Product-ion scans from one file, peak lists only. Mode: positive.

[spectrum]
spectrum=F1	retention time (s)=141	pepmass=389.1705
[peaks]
389.1707 1.00

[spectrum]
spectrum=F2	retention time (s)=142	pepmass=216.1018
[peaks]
158.0601 0.78
216.1019 1.00

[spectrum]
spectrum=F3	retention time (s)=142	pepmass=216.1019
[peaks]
158.0601 1.00

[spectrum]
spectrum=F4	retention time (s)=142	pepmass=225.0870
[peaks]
207.0767 1.00
225.0879 0.88

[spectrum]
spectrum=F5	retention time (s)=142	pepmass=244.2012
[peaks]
221.0919 0.04
224.0917 0.19
225.0869 0.76
226.0901 0.07
244.2012 1.00

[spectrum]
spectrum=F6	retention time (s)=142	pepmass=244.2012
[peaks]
77.0912 1.00
92.1102 0.26
139.1190 0.09
197.1924 0.05
244.2013 0.51

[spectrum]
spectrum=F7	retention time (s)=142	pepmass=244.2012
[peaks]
77.0912 0.68
92.1102 1.00
244.2014 0.70

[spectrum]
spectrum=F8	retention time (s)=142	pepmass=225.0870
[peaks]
207.0767 1.00

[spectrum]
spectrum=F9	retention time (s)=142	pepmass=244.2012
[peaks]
77.0912 0.97
92.1102 1.00
244.2013 0.15

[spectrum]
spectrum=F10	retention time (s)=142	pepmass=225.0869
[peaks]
207.0765 1.00
225.0881 0.81

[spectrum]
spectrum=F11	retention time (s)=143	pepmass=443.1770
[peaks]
86.0964 0.14
110.0713 0.25
156.0768 0.61
269.1609 0.23
443.1773 1.00

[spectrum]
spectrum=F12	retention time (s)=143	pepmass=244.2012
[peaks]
77.0912 1.00
92.1102 0.24
139.1191 0.08
197.1925 0.06
244.2013 0.49

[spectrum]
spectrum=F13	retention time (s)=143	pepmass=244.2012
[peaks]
77.0912 0.70
92.1102 1.00
244.2014 0.60

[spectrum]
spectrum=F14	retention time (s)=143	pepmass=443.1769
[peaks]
86.0964 0.13
110.0712 0.23
156.0767 0.59
269.1608 0.23
443.1770 1.00

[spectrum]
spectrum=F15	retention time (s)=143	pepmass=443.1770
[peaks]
86.0964 0.47
110.0712 1.00
156.0767 0.74
269.1608 0.28
443.1771 0.43

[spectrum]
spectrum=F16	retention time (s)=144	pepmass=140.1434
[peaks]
140.1434 1.00

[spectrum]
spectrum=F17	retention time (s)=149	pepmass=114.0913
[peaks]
114.0553 0.03
114.0914 1.00

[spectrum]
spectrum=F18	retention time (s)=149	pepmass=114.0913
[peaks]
114.0551 0.06
114.0913 1.00

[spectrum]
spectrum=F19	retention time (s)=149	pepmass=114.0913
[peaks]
114.0914 1.00

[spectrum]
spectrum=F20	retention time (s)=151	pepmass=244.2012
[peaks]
77.0912 1.00
139.1191 0.06
244.2014 0.34

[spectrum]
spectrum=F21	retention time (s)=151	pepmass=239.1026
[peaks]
102.0549 0.50
203.0815 1.00
221.0926 0.70
239.1045 0.97

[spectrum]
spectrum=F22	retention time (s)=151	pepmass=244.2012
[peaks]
77.0913 1.00
139.1190 0.05
244.2014 0.38

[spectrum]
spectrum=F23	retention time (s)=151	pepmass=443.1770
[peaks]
110.0713 0.29
284.0879 0.20
312.0826 0.21
425.1666 0.22
443.1782 1.00

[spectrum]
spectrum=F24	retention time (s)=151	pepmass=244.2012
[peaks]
221.0920 0.09
239.1026 1.00
240.1059 0.12
244.2012 0.11

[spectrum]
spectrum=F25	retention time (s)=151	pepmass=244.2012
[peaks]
59.0677 0.11
77.0913 1.00
92.1102 0.08

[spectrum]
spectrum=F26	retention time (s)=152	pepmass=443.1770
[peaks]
110.0713 0.32
284.0877 0.20
312.0825 0.20
425.1664 0.24
443.1781 1.00

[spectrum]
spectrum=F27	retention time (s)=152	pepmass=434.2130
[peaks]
84.0808 0.21
129.1023 0.32
249.0870 0.24
285.1082 0.14
416.2025 0.17
434.2133 1.00

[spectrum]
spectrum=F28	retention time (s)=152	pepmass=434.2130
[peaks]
434.2137 1.00

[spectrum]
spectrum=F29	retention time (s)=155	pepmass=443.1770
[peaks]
110.0713 0.33
425.1663 0.29
443.1771 1.00

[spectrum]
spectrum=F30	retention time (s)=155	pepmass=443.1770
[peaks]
443.1771 1.00

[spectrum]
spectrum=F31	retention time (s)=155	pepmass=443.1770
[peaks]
110.0713 1.00

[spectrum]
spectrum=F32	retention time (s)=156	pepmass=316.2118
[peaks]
316.2118 1.00

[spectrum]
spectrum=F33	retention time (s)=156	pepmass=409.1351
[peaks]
205.0608 1.00

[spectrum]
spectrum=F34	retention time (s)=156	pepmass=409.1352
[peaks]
205.0607 1.00

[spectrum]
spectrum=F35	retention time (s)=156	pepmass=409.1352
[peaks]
70.0651 0.69
205.0608 1.00

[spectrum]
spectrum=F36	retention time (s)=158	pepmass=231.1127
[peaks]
158.0966 1.00

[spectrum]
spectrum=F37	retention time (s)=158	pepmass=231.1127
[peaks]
158.0965 0.81
231.1129 1.00

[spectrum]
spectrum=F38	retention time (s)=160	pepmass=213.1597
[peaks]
181.1336 1.00

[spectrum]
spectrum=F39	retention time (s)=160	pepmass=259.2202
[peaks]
92.1102 1.00
259.2202 0.40

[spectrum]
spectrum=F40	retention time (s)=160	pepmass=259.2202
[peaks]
74.0866 0.12
92.1102 1.00
259.2202 0.06

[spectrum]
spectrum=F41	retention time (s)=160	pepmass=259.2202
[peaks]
92.1102 1.00
259.2203 0.39

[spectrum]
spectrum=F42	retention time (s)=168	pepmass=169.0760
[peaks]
81.0700 0.01
109.0648 0.04
111.0439 0.01
123.0804 0.01
169.0760 1.00

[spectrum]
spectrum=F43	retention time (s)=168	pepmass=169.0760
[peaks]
109.0644 0.01
123.0805 0.01
169.0761 1.00

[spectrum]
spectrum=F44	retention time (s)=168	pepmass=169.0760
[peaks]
81.0698 0.01
109.0648 0.05
111.0443 0.01
123.0804 0.02
169.0760 1.00

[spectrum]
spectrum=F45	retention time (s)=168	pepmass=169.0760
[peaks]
109.0648 0.03
123.0804 0.01
169.0759 1.00

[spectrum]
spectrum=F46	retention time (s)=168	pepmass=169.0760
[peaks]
81.0699 0.05
109.0648 0.26
123.0805 0.12
169.0751 1.00

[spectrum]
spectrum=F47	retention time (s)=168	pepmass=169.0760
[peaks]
81.0699 0.21
109.0648 1.00
111.0441 0.14
123.0805 0.27
169.0757 0.30

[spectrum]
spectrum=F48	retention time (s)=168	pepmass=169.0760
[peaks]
81.0699 0.19
109.0648 1.00
111.0440 0.12
123.0804 0.27
169.0746 0.19

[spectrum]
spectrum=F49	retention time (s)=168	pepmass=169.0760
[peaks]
81.0699 0.21
109.0648 1.00
111.0441 0.16
123.0806 0.31
169.0762 0.64

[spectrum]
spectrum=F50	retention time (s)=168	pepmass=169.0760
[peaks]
81.0699 0.08
109.0648 0.42
123.0805 0.17
169.0746 1.00

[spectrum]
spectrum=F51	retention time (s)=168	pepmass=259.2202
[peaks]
120.0444 1.00
121.0477 0.07
138.0550 0.98
139.0583 0.08
169.0760 0.10
202.0777 0.77
203.0810 0.09
